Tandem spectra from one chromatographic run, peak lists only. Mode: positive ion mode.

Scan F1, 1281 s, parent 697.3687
95.0844=0.052, 123.1166=0.055, 340.0022=0.045, 369.1812=0.320, 433.1517=0.114
581.2377=0.044, 583.2582=0.160, 611.3238=0.612, 639.3182=1.000, 697.3706=0.249

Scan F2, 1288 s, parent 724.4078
539.4230=0.276, 638.4160=0.422, 661.5610=0.650, 664.5591=0.255, 675.6947=0.223
679.6451=0.243, 689.5606=0.319, 706.8575=0.925, 707.5294=1.000, 715.6036=0.503

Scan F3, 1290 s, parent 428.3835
309.2294=1.000, 341.1471=0.562, 347.4312=0.191, 365.2345=0.493, 372.2390=0.212
373.1764=0.104, 383.3062=0.801, 393.2033=0.225, 410.3412=0.597, 411.2857=0.964

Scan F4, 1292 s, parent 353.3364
109.0941=0.107, 123.1329=0.106, 137.1466=0.065, 151.1329=0.139, 165.1721=0.066
191.1730=0.070, 193.1533=0.111, 317.3351=0.114, 335.3578=0.366, 336.3327=1.000

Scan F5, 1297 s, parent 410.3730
350.3983=0.079, 352.2847=0.627, 354.3308=0.073, 364.1911=0.130, 365.3869=0.128
368.8951=0.174, 374.4158=0.145, 391.6807=0.107, 392.4041=1.000, 393.4278=0.275

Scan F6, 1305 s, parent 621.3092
353.2433=0.080, 396.2837=0.088, 507.4456=0.096, 508.4141=0.367, 509.4597=0.094
565.2432=1.000, 566.2506=0.239, 603.5033=0.052, 612.2300=0.061, 613.1121=0.083

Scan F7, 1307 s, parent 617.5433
462.3781=0.111, 463.3994=0.080, 476.4398=0.107, 477.4004=0.240, 478.4233=0.240
503.4439=0.386, 504.4460=1.000, 505.4269=0.984, 581.4114=0.212, 599.5297=0.084

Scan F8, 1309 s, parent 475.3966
209.1382=0.027, 321.2730=0.159, 363.2774=0.583, 364.2641=0.071, 403.3882=0.056
419.2087=1.000, 419.9055=0.027, 457.3074=0.048, 460.3959=0.127, 466.4836=0.039

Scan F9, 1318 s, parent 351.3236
109.1163=0.163, 127.1343=0.131, 151.1252=0.149, 239.2184=0.695, 293.3543=0.118
295.2941=0.089, 315.3763=0.190, 333.3289=1.000, 334.4051=0.105, 335.3188=0.415

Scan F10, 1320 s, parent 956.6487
309.2756=0.230, 310.3092=0.170, 896.7220=0.027, 897.7693=0.039, 939.8375=0.102
940.7499=1.000

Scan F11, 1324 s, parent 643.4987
309.2779=0.074, 377.2523=0.077, 378.2602=0.092, 445.3145=0.572, 475.3123=0.131
489.3775=0.126, 501.3770=0.073, 531.3745=0.643, 557.4392=0.326, 643.4997=1.000

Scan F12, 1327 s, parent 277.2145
111.1286=0.172, 135.1263=0.296, 137.1137=0.212, 161.1573=0.137, 163.0978=0.151
165.1284=0.304, 175.1195=0.523, 203.1628=0.681, 221.2575=0.221, 259.2477=1.000

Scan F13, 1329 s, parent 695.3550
184.0681=0.095, 283.2547=0.116, 307.3190=0.179, 308.3754=0.113, 583.6199=0.091
594.5443=0.072, 639.3491=0.147, 677.5612=0.326, 678.6107=1.000, 686.8149=0.899

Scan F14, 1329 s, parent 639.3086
369.1814=0.048, 393.0852=0.040, 394.0884=0.079, 395.0904=0.068, 526.1824=0.138
527.1848=0.297, 582.2440=0.201, 583.2470=1.000, 611.3245=0.041, 639.3105=0.185

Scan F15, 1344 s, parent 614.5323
140.1433=0.045, 363.2578=0.023, 460.4390=0.107, 475.4173=0.320, 501.6529=0.106
502.4530=1.000, 503.4213=0.069, 542.5640=0.020, 596.5286=0.023, 599.5319=0.034

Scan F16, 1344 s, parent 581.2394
147.1167=0.050, 239.0464=0.059, 295.1089=0.031, 337.0231=0.300, 393.0857=0.465
394.0890=0.033, 469.1171=0.220, 525.1794=0.949, 526.1827=0.107, 581.2416=1.000

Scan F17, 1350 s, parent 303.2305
135.1266=0.034, 149.0853=0.080, 173.0704=0.035, 177.1330=0.056, 191.1363=0.111
201.1355=1.000, 217.2426=0.049, 219.1749=0.132, 233.2040=0.062, 285.2830=0.228

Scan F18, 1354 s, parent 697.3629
283.2298=0.287, 323.2864=0.779, 340.0562=0.198, 610.5355=0.520, 637.4081=0.571
638.4854=0.207, 639.3929=0.768, 679.6048=0.558, 680.4041=1.000, 688.7699=0.201

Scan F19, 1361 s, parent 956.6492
99.0435=0.037, 111.0437=0.027, 133.0855=0.038, 155.0699=0.020, 171.1375=0.197
199.1688=0.027, 227.1999=0.236, 309.2777=1.000

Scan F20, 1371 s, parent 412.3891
141.1086=0.285, 159.1456=0.231, 227.1415=0.214, 239.0516=0.366, 354.3887=0.147
356.3963=0.289, 367.3976=0.162, 376.4556=0.540, 394.4250=1.000, 395.3244=0.827

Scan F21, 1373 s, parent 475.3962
321.2806=0.095, 363.2889=0.339, 364.2902=0.037, 401.2561=0.023, 403.3730=0.035
419.1879=1.000, 419.8990=0.026, 457.3541=0.050, 460.3650=0.085, 466.3978=0.052

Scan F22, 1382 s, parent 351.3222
127.0876=0.094, 151.1533=0.042, 165.2120=0.019, 191.2165=0.027, 239.2224=0.595
293.3018=0.068, 295.2024=0.024, 315.3528=0.040, 333.3026=0.282, 351.3268=1.000

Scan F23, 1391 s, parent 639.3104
369.1814=0.221, 394.0885=0.073, 395.0906=0.064, 433.1526=0.052, 526.1824=0.125
527.1854=0.290, 582.2441=0.206, 583.2475=1.000, 611.3245=0.172, 639.3126=0.219

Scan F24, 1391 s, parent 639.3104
369.1970=0.034, 527.2363=0.032, 582.5247=0.287, 583.3016=1.000, 583.9394=0.022
611.3680=0.341

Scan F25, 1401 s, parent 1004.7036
309.2770=0.473, 335.2864=0.035, 353.3177=0.060, 441.2980=0.066, 485.4466=0.033
573.5338=0.022, 679.5151=0.034, 943.7289=0.029, 987.7352=1.000, 988.4703=0.020

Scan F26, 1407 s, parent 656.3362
593.5181=0.021, 611.4868=0.185, 638.7157=0.113, 639.4373=1.000

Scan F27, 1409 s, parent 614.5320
140.1151=0.041, 460.4380=0.094, 475.4037=0.286, 476.3875=0.042, 502.4369=1.000
503.3883=0.144, 596.5106=0.408, 597.4703=0.110, 599.5678=0.035

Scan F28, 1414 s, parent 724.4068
309.3600=0.414, 310.3070=0.305, 638.4716=0.329, 661.5352=0.289, 679.6582=0.214
689.4634=0.255, 705.9486=0.219, 706.9106=0.621, 707.6083=1.000, 715.9153=0.442

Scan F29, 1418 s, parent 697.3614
133.0855=0.094, 177.1125=0.028, 309.2776=1.000, 310.2811=0.627

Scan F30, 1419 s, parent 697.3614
283.3130=0.025, 309.2730=0.248, 310.2866=0.193, 323.3637=0.033, 610.4028=0.071
637.2563=0.057, 639.4714=0.040, 678.5797=0.024, 679.5708=0.430, 680.5222=1.000

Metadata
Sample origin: Homo sapiens
Acquired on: LTQ Orbitrap Velos
Study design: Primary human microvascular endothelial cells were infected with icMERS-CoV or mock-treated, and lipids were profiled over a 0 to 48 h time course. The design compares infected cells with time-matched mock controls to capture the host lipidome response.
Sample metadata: time: 24 h; treatment: icMERS-CoV infection; extract: MPLEx chloroform phase (lipids); material: primary human microvascular endothelial cells; method: lipidomics, positive mode, HSS T3 column, LTQ Orbitrap Velos
Project: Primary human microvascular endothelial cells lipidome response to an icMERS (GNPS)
